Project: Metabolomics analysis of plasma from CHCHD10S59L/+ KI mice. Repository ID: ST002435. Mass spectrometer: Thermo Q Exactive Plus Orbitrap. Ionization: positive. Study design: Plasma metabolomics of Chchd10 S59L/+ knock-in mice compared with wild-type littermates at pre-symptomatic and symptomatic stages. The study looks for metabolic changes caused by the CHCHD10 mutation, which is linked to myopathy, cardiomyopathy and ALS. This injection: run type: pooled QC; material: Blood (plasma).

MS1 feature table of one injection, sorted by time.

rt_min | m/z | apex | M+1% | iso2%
14.46 | 132.066 | 6.9e5 | - | -
14.47 | 133.098 | 7.4e5 | - | -
14.47 | 102.055 | 4.2e5 | - | -
14.47 | 86.061 | 5.9e5 | - | -
14.49 | 132.066 | 7.9e5 | - | -
14.50 | 143.997 | 8.8e5 | - | -
14.50 | 74.097 | 6.4e5 | - | -
14.52 | 61.041 | 5.8e5 | - | -
14.53 | 240.100 | 2.3e6 | 11 | -
14.53 | 132.066 | 8.6e5 | - | -
14.56 | 102.055 | 4.0e5 | - | -
14.58 | 132.066 | 8.7e5 | 7 | -
14.59 | 203.140 | 7.7e5 | 14 | -
14.59 | 426.154 | 5.5e5 | - | -
14.61 | 143.997 | 8.1e5 | - | -
14.61 | 558.795 | 1.1e6 | 69 | -
14.61 | 493.121 | 4.1e5 | 25 | 33
14.62 | 110.072 | 5.6e5 | - | -
14.62 | 102.092 | 4.4e5 | - | -
14.63 | 132.066 | 7.5e5 | - | -
14.63 | 70.066 | 4.8e5 | - | -
14.63 | 129.103 | 1.6e6 | - | -
14.64 | 148.110 | 6.5e5 | - | -
14.64 | 638.222 | 4.6e5 | 35 | -
14.64 | 132.066 | 7.6e5 | - | -
14.64 | 114.092 | 5.6e5 | - | -
14.64 | 70.066 | 4.8e5 | - | -
14.65 | 492.116 | 1.4e6 | - | -
14.65 | 231.066 | 9.0e5 | 9 | -
14.65 | 477.152 | 8.3e5 | - | -
14.65 | 60.045 | 5.8e5 | - | -
14.66 | 112.076 | 7.7e5 | - | -
14.66 | 85.085 | 5.1e5 | - | -
14.66 | 439.205 | 5.0e5 | 24 | -
14.68 | 256.095 | 2.7e6 | 10 | -
14.68 | 61.041 | 6.0e5 | - | -
14.69 | 331.055 | 1.7e6 | 12 | -
14.70 | 132.066 | 1.3e6 | - | -
14.72 | 132.102 | 1.2e6 | - | -
14.72 | 293.046 | 5.6e5 | - | -
14.72 | 141.959 | 4.3e5 | - | -
14.73 | 236.096 | 5.2e5 | - | -
14.73 | 132.066 | 1.8e6 | - | -
14.74 | 102.055 | 4.9e5 | - | -
14.75 | 263.088 | 5.3e5 | - | -
14.75 | 456.200 | 1.0e6 | 18 | -
14.75 | 316.729 | 5.0e5 | 51 | -
14.75 | 102.055 | 5.6e5 | - | -
14.76 | 132.066 | 1.8e6 | - | -
14.76 | 86.061 | 7.2e5 | - | -
14.76 | 151.116 | 4.1e5 | - | -
14.77 | 60.045 | 6.1e5 | - | -
14.78 | 132.066 | 1.7e6 | - | -
14.79 | 141.959 | 6.0e5 | - | -
14.79 | 61.041 | 5.9e5 | - | -
14.80 | 500.840 | 8.6e5 | 38 | -
14.80 | 114.092 | 5.7e5 | 11 | -
14.80 | 482.829 | 5.3e5 | - | -
14.80 | 541.867 | 4.6e5 | - | -
14.80 | 524.857 | 4.3e5 | - | -
14.80 | 112.076 | 6.0e5 | - | -
14.80 | 70.066 | 4.7e5 | - | -
14.81 | 61.041 | 6.3e5 | - | -
14.82 | 224.129 | 9.5e5 | - | -
14.82 | 102.055 | 6.2e5 | - | -
14.82 | 74.061 | 6.1e5 | - | -
14.82 | 88.040 | 4.1e5 | - | -
14.84 | 74.097 | 6.3e5 | - | -
14.84 | 86.061 | 7.1e5 | - | -
14.84 | 205.082 | 5.5e5 | - | -
14.85 | 102.055 | 6.8e5 | - | -
14.85 | 132.066 | 2.6e6 | - | -
14.86 | 86.061 | 6.6e5 | - | -
14.86 | 61.041 | 5.3e5 | - | -
14.87 | 74.061 | 6.2e5 | - | -
14.88 | 102.055 | 6.3e5 | - | -
14.88 | 83.061 | 1.3e6 | - | -
14.88 | 61.041 | 5.9e5 | - | -
14.89 | 132.066 | 2.7e6 | - | -
14.89 | 88.040 | 4.2e5 | - | -
14.90 | 523.856 | 1.5e6 | 43 | 24
14.90 | 500.840 | 1.3e6 | 50 | 22
14.90 | 482.829 | 9.3e5 | - | -
14.90 | 541.866 | 6.4e5 | 42 | 22
14.90 | 84.960 | 2.2e6 | - | -
14.91 | 182.986 | 2.0e6 | 4 | 16
14.91 | 344.015 | 1.2e6 | - | -
14.91 | 141.959 | 9.2e5 | - | -
14.91 | 83.061 | 1.5e6 | - | -
14.91 | 151.116 | 4.0e5 | - | -
14.92 | 86.061 | 7.3e5 | - | -
14.92 | 61.041 | 6.0e5 | - | -
14.92 | 168.016 | 4.7e5 | - | -
14.92 | 88.076 | 1.4e6 | - | -
14.92 | 114.055 | 6.9e5 | - | -
14.93 | 109.077 | 7.5e5 | - | -
14.93 | 112.979 | 6.2e5 | - | -
14.94 | 623.137 | 1.3e6 | 25 | -
14.94 | 208.040 | 1.3e6 | - | -
14.94 | 60.045 | 4.3e5 | - | -
14.94 | 247.093 | 1.0e6 | 14 | -
14.95 | 132.066 | 2.9e6 | - | -
14.95 | 302.020 | 2.5e6 | 11 | -
14.95 | 638.102 | 9.7e5 | 38 | -
14.95 | 661.084 | 5.7e5 | 25 | -
14.95 | 149.024 | 4.5e5 | - | -
14.95 | 143.997 | 1.3e6 | - | -
14.95 | 676.049 | 6.9e5 | 49 | -
14.95 | 102.055 | 6.8e5 | - | -
14.96 | 60.045 | 4.8e5 | - | -
14.96 | 86.061 | 7.3e5 | - | -
14.97 | 106.087 | 1.7e6 | - | -
14.97 | 185.024 | 8.4e5 | - | -
14.97 | 61.041 | 6.0e5 | - | -
14.97 | 100.076 | 5.0e5 | - | -
14.97 | 371.076 | 4.2e5 | - | -
14.97 | 83.061 | 1.8e6 | 6 | -
14.97 | 161.064 | 6.1e5 | - | -
14.98 | 88.040 | 4.5e5 | - | -
14.98 | 132.066 | 2.5e6 | - | -
14.99 | 104.108 | 4.2e5 | - | -
14.99 | 158.154 | 5.2e5 | - | -
15.00 | 74.097 | 5.9e5 | - | -
15.00 | 122.097 | 2.1e6 | - | -
15.00 | 86.061 | 7.3e5 | - | -
15.00 | 102.055 | 6.3e5 | - | -
15.01 | 109.077 | 7.0e5 | - | -
15.01 | 88.040 | 4.3e5 | - | -
15.01 | 70.066 | 4.5e5 | - | -
15.02 | 102.055 | 5.2e5 | - | -
15.02 | 482.829 | 4.6e5 | - | -
15.04 | 132.066 | 2.0e6 | - | -
15.04 | 276.193 | 4.3e5 | - | -
15.05 | 61.041 | 5.2e5 | - | -
15.05 | 260.172 | 4.4e5 | 15 | -
15.06 | 360.250 | 4.6e5 | 21 | -
15.06 | 70.066 | 4.4e5 | - | -
15.08 | 61.041 | 5.6e5 | - | -
15.08 | 147.113 | 8.1e5 | - | -
15.08 | 132.066 | 1.4e6 | - | -
15.10 | 482.829 | 5.2e5 | - | -
15.10 | 74.097 | 6.3e5 | - | -
15.11 | 182.986 | 1.1e6 | - | -
15.11 | 141.959 | 4.9e5 | - | -
15.11 | 226.084 | 9.8e5 | 8 | -
15.12 | 61.041 | 5.7e5 | - | -
15.14 | 132.066 | 1.0e6 | - | -
15.16 | 112.076 | 5.5e5 | - | -
15.18 | 132.066 | 9.6e5 | - | -
15.18 | 184.170 | 9.0e5 | 11 | -
15.19 | 74.097 | 6.1e5 | - | -
15.19 | 61.041 | 5.3e5 | - | -
15.21 | 132.066 | 8.8e5 | - | -
15.22 | 527.851 | 5.5e5 | - | -
15.22 | 504.835 | 4.8e5 | 32 | -
15.22 | 500.840 | 6.5e5 | - | -
15.23 | 74.097 | 6.1e5 | - | -
15.24 | 61.041 | 5.6e5 | - | -
15.27 | 72.082 | 6.4e5 | - | -
15.27 | 304.162 | 5.2e5 | 11 | -
15.29 | 159.077 | 2.3e6 | 6 | -
15.29 | 330.132 | 6.1e5 | 12 | -
15.29 | 131.082 | 1.5e6 | - | -
15.29 | 522.090 | 7.6e5 | 51 | 16
15.30 | 178.085 | 9.3e5 | - | -
15.30 | 698.171 | 7.6e5 | 33 | 9
15.30 | 61.041 | 5.8e5 | - | -
15.30 | 199.069 | 4.8e5 | 9 | -
15.31 | 159.077 | 2.3e6 | - | -
15.32 | 406.079 | 4.1e5 | 30 | -
15.32 | 60.045 | 6.3e5 | - | -
15.32 | 113.964 | 4.9e5 | - | -
15.34 | 61.041 | 6.1e5 | - | -
15.35 | 74.097 | 6.2e5 | - | -
15.35 | 276.005 | 1.1e6 | 10 | -
15.37 | 112.076 | 6.0e5 | - | -
15.38 | 74.061 | 5.8e5 | - | -
15.39 | 132.066 | 6.1e5 | 10 | -
15.41 | 144.102 | 4.2e5 | - | -
15.42 | 84.082 | 5.2e5 | - | -
15.43 | 132.066 | 5.9e5 | - | -
15.43 | 86.061 | 5.9e5 | - | -
15.43 | 100.076 | 4.0e5 | - | -
15.45 | 86.061 | 5.3e5 | - | -
15.45 | 61.041 | 5.5e5 | - | -
15.47 | 119.090 | 4.3e5 | - | -
15.48 | 530.764 | 5.6e5 | 28 | -
15.49 | 132.066 | 6.6e5 | - | -
15.50 | 86.061 | 6.0e5 | - | -
15.51 | 212.105 | 9.4e5 | 9 | -
15.52 | 132.066 | 6.6e5 | - | -
15.58 | 74.097 | 7.0e5 | - | -
15.58 | 132.066 | 6.5e5 | 7 | -
15.58 | 114.092 | 5.7e5 | - | -
15.60 | 74.061 | 5.9e5 | - | -
15.61 | 112.076 | 5.7e5 | 7 | -
15.61 | 61.041 | 5.6e5 | - | -
15.64 | 132.066 | 6.5e5 | - | -
15.65 | 61.041 | 5.8e5 | - | -
15.66 | 404.176 | 8.7e5 | - | -
